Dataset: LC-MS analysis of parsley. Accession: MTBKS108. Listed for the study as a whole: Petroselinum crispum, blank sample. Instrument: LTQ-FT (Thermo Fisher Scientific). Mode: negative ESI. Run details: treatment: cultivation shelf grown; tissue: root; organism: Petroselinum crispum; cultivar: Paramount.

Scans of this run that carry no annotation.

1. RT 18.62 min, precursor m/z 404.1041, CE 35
358.153	100
360.055	47
320.145	32
236.904	31
313.987	29
386.067	27
254.071	24
213.951	23
248.959	16
375.738	15
252.078	15
291.154	13
277.103	12
346.852	11
300.257	11
302.932	11
179.808	10
251.278	9

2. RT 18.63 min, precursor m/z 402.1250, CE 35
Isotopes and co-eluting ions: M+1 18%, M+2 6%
384.057	100
355.937	94
180.019	55
310.146	40
272.001	23
219.934	23
357.382	15
367.249	15
218.049	9
221.055	8
306.109	8
341.396	8
305.259	5

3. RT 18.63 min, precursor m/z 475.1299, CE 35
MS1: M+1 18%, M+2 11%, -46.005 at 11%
295.191	100
347.338	68
306.357	52
430.104	48
457.950	46
384.217	36
388.902	29
339.257	26
360.298	23
221.875	21
342.235	21
360.907	13
133.070	11
432.281	11
309.178	9

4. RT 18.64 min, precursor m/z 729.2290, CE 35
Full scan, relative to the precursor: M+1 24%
387.190	100
711.167	62
605.095	45
685.220	43
548.143	28
384.881	27
547.490	15
695.494	15
567.354	12

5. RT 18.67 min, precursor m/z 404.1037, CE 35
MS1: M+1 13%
360.063	100
358.101	46
386.050	42
236.985	38
290.989	30
371.287	30
368.087	22
248.153	22
236.066	17
300.114	15
332.055	14
311.265	14
317.231	13
310.000	7
387.217	6
165.175	6
246.927	5
176.943	3

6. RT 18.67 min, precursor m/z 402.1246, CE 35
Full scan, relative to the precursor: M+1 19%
355.975	100
314.187	70
384.034	62
221.242	53
310.380	44
357.826	44
219.130	39
291.189	39
367.298	34
132.904	27
272.228	25
234.084	25
220.132	18
180.036	18
181.196	18
304.033	16
366.270	15
243.038	13

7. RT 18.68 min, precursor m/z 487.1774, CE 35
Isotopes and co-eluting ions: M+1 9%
341.091	100
145.008	56
440.990	43
469.219	39
357.949	12
190.907	8
348.928	5
263.172	5
307.004	4
274.291	4
398.110	3

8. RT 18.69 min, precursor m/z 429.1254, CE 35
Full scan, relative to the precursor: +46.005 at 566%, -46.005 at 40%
383.157	100
341.296	54
339.150	13
411.167	8
383.996	5

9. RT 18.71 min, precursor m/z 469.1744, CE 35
339.139	100
422.963	95
384.977	74
381.104	70
425.233	49
252.972	37
199.980	33
383.155	30
451.124	26
340.126	24
287.820	19
405.102	16
275.766	13
371.009	13
367.897	8
436.275	8
385.657	6
241.021	6

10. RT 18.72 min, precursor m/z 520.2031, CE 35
339.252	100
179.988	8
207.087	3

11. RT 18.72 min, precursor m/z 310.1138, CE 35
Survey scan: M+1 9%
127.961	100
264.062	28
266.027	4
265.249	3

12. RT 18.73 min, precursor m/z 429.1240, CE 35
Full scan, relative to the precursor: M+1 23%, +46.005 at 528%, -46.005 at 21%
383.187	100
341.229	40
339.257	17
411.321	9
247.941	9
237.060	8
385.115	7

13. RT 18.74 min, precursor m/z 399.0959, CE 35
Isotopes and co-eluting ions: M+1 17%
218.086	100
180.123	34
352.820	4
163.091	3

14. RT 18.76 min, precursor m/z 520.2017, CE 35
339.159	100
474.155	3

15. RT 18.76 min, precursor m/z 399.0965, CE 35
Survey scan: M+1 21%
218.068	100
180.005	47
380.895	5
354.929	4
162.939	3

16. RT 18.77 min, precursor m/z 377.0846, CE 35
341.232	100
331.112	14
339.209	11
215.065	6

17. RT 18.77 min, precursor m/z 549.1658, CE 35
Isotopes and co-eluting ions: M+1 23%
503.281	100
368.236	25
531.169	17
175.083	13
323.165	12
476.242	8

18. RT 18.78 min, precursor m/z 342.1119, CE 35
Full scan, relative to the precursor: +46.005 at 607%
180.089	100
178.856	86
296.217	72
118.943	22
142.968	18
207.068	15
161.837	12
161.021	10
144.049	10
323.836	9
101.029	9
113.896	9
254.090	9
322.265	9
120.044	8
112.958	8
281.727	8
209.174	7

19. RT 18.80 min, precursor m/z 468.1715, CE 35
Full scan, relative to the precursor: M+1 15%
339.270	100
424.138	13
422.131	9
449.811	8
367.408	4
179.999	3

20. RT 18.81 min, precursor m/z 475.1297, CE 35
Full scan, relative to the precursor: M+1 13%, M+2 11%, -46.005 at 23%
294.190	100
457.112	44
387.161	29
256.033	25
385.147	24
395.290	18
407.311	17
456.067	16
446.872	15
343.001	15
455.207	13
409.174	12
431.320	12
293.114	11
341.187	8
383.393	8
428.939	7
133.177	7

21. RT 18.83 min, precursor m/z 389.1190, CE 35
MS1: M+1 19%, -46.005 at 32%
343.073	100
341.206	17
181.079	5
371.108	4

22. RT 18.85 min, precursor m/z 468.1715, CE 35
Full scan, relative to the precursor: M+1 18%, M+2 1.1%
339.253	100
421.685	17
314.783	8
407.935	7
450.170	7
331.181	5
348.178	5
379.985	4
424.182	4
243.067	4
422.297	4
396.126	3

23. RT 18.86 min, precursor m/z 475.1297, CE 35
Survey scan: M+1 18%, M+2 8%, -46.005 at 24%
294.117	100
431.029	76
429.133	59
383.265	49
454.203	31
349.268	19
340.996	16
385.055	15
457.437	11
218.174	9
306.076	8
133.054	6
312.830	6
248.171	4
328.134	4
345.909	3

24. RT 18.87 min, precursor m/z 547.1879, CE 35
501.171	100
417.088	12
401.390	9
366.165	8
449.326	6
479.357	5
503.932	5
265.193	4
201.761	4
327.999	4
529.523	3

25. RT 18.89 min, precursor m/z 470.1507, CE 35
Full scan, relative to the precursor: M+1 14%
341.216	100

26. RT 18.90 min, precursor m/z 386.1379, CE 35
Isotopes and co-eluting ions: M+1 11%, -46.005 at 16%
340.131	100

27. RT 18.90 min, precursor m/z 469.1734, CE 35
422.900	100
385.112	77
339.207	69
383.127	22
241.049	15
340.224	13
381.113	12
200.061	5
289.130	4

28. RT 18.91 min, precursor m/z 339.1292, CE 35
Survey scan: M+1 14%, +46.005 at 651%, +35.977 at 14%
207.141	100
208.147	86
294.125	19
162.121	6
160.984	5
102.093	4
296.052	4

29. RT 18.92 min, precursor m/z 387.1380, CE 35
341.257	100
340.560	11

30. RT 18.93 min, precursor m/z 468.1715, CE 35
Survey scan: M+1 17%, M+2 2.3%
341.128	100

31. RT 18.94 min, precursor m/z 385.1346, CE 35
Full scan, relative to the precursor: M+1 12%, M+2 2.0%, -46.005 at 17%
340.239	100
339.126	12

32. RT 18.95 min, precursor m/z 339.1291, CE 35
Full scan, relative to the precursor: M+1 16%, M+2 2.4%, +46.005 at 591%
178.999	100
113.008	27
160.929	21
118.967	20
207.064	18
143.061	18
208.054	13
100.992	9
209.120	9
130.903	8
148.941	5
295.122	4
125.026	4

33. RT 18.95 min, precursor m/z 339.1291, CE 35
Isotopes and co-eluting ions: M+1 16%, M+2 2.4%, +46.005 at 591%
208.075	100
207.047	92
294.163	23
161.079	11
162.052	7
234.181	5
126.096	5
322.162	4
101.039	4
173.140	3

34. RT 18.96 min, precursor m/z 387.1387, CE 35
341.118	100

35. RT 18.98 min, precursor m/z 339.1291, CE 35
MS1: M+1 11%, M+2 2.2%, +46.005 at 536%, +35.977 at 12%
178.951	100
160.973	16
113.018	15
143.045	14
118.992	13
208.108	12
207.059	11
101.028	9
209.082	9
280.905	5
130.993	5
295.048	3

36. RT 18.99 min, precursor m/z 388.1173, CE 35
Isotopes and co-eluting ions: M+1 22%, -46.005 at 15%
342.156	100
341.308	12

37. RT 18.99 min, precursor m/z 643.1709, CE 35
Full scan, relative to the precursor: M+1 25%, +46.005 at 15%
625.139	100
539.284	42
479.157	21
303.180	15
497.111	14
321.095	12
437.312	9
625.744	4
462.382	3

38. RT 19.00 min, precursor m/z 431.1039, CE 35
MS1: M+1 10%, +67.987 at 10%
341.087	100
385.172	49
384.162	25
410.952	20
334.970	15
302.171	15
349.063	11
370.364	10
285.075	6
395.180	5
300.244	5
347.262	5
387.149	4
352.150	4
249.788	3

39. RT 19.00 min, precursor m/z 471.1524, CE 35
425.079	100
341.135	74
387.075	38
342.227	19
453.228	6

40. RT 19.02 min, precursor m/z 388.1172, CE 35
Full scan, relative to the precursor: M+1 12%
342.253	100
341.194	9
180.054	3

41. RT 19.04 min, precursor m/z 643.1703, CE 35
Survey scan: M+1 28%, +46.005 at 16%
625.172	100
539.226	35
479.195	20
497.286	14
321.072	10
303.124	9
462.022	4

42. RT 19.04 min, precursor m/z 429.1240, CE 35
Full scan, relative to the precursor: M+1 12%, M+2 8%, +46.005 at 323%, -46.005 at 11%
341.188	100
385.277	28
347.147	18
208.829	10
387.298	10
276.046	9
333.164	8
239.039	8
412.869	7
247.161	7
384.207	6
302.176	6
324.916	5
302.940	5
231.132	5
330.005	5
234.255	5
315.165	4

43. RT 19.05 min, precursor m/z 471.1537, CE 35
425.037	100
341.231	62
387.124	54
342.252	32
384.983	4

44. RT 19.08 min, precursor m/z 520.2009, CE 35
341.252	100

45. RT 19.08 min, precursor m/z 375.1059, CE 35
339.155	100
357.090	6
329.048	6

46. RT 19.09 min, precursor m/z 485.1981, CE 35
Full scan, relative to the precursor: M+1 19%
144.972	100
467.060	64
339.207	36
439.219	25
397.110	21
395.234	11
262.969	11
303.931	10
207.010	8
428.113	7
378.243	6
303.322	5
357.222	4
380.292	4
356.027	4
218.971	3
396.228	3

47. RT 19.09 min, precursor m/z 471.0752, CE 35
341.250	100
424.974	48
387.059	21
342.203	13

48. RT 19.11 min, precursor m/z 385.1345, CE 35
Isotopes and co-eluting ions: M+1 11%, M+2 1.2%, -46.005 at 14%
339.188	100

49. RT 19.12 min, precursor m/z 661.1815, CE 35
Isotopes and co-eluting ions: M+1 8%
629.239	100
471.194	37
585.212	36
643.313	33
567.206	17
513.242	15
601.384	14
411.312	8
495.311	8
453.144	7
435.144	6
481.242	6
549.136	5
479.863	5

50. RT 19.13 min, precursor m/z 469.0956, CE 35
339.260	100
385.004	97
423.042	79
381.169	43
340.123	33
441.165	21
431.120	13
368.333	13
287.970	11
383.108	11
382.113	7
409.685	7
250.144	7
251.132	6
369.101	6
338.159	5
317.010	5
180.935	4

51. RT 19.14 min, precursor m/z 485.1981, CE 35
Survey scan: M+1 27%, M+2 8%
467.059	100
145.127	52
339.308	41
439.213	40
341.269	19
396.729	16
470.759	13
395.389	7
334.108	7
169.031	6
401.329	6
311.132	6
392.310	5
407.238	5
202.883	4
383.917	4
171.811	4
323.326	4

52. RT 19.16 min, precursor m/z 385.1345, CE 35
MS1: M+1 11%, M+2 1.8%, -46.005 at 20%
339.184	100

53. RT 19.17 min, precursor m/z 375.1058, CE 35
339.159	100
328.936	6

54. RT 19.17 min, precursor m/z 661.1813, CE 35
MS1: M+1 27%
629.354	100
471.146	64
585.281	57
643.311	42
601.450	24
513.276	22
453.240	15
619.383	13
411.278	10
611.279	8
531.182	7
552.916	6
529.163	5
481.353	4
249.045	4
435.662	4
557.577	3
539.317	3

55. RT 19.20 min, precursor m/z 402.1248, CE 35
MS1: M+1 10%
356.152	100
384.222	67
179.989	52
221.032	50
246.824	46
219.900	40
305.354	33
304.267	32
367.237	27
374.068	26
235.249	24
368.120	15
162.912	15
297.845	13
337.147	12
358.437	11
382.731	9

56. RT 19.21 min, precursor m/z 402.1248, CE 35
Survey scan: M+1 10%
360.131	100
358.088	33
313.999	31
291.286	28
386.323	21
274.340	19
309.985	19
340.364	19
248.067	16
316.229	13
256.858	12
311.779	12
368.143	5

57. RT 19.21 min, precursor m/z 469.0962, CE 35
339.147	100
422.994	62
385.186	43
383.291	12
340.263	8
275.978	7
377.049	6
381.150	5
214.127	5
407.322	3

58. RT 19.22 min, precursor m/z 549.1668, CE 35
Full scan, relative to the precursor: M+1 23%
503.116	100
502.184	14
505.348	13
531.126	7
463.220	5
207.196	4
504.544	3

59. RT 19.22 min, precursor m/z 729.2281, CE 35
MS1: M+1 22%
387.129	100
598.325	93
682.942	79
701.783	52
710.154	43
386.037	36
638.580	35
648.283	30
547.930	21

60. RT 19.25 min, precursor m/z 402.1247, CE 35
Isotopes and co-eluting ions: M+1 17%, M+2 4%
356.209	100
367.419	66
180.026	65
357.888	34
314.209	25
282.340	10
356.881	7

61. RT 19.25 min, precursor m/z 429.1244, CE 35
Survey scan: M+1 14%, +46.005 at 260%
383.251	100
341.176	63
339.228	50
356.995	11
297.155	6
369.206	5
300.180	5
411.256	4

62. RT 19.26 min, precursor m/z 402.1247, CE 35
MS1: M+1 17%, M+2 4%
386.034	100
337.765	69
256.205	62
358.148	62
310.106	45
292.128	41
144.946	40
360.330	39
191.820	38
385.359	37
357.312	35
285.044	32
223.963	31
322.339	25
248.195	21
313.932	16
343.268	14
223.150	13

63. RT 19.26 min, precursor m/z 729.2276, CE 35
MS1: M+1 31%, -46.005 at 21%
598.448	100
408.450	83
599.161	59
387.397	34
707.315	32
465.287	29
708.802	27
639.035	13
449.393	10

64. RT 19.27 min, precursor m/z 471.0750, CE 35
341.210	100
425.113	86
387.084	30
342.216	14
453.157	5

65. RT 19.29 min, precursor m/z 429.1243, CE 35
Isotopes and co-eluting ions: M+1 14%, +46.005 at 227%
383.276	100
339.226	59
341.116	37
411.042	13
296.989	8
283.083	4

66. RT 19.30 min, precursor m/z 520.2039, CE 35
339.228	100
474.423	4

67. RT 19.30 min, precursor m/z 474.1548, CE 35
390.078	100
428.141	94
386.192	80
456.098	60
328.293	59
440.953	56
383.149	51
400.700	45
373.125	45
218.052	45
340.937	43
453.800	42
342.352	39
426.229	38
456.957	34
280.999	33
244.762	21

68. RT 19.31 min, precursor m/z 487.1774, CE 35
341.272	100
145.072	59
469.165	42
441.145	12
467.201	10
397.014	4
293.064	3

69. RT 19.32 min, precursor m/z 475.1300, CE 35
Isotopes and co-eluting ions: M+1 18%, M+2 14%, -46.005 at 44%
457.959	100
383.175	84
272.060	36
295.336	27
384.129	26
403.092	21
385.371	19
389.177	18
347.234	15
343.947	11
456.797	9
375.026	8
430.117	8
267.256	8
332.067	7
340.019	6
414.051	6
393.108	6

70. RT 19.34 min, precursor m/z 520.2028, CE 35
339.245	100

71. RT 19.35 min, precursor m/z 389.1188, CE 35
343.180	100
341.222	11
342.374	6

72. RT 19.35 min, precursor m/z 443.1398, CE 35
396.970	100
399.141	78
339.209	71
425.412	68
275.263	51
351.161	40
262.022	30
150.991	18
341.231	17
353.132	16
223.979	14
203.038	13
318.983	10

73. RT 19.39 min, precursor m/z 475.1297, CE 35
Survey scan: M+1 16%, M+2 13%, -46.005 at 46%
383.292	100
428.964	82
457.223	61
132.980	58
456.268	53
342.311	44
328.181	44
269.293	42
385.046	40
293.066	40
430.744	22
294.057	20
431.406	19
454.983	15
345.811	13
381.010	8
294.968	5

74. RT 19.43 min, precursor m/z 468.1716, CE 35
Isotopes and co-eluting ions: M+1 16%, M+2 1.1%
339.235	100
422.398	15
423.172	13
362.226	7
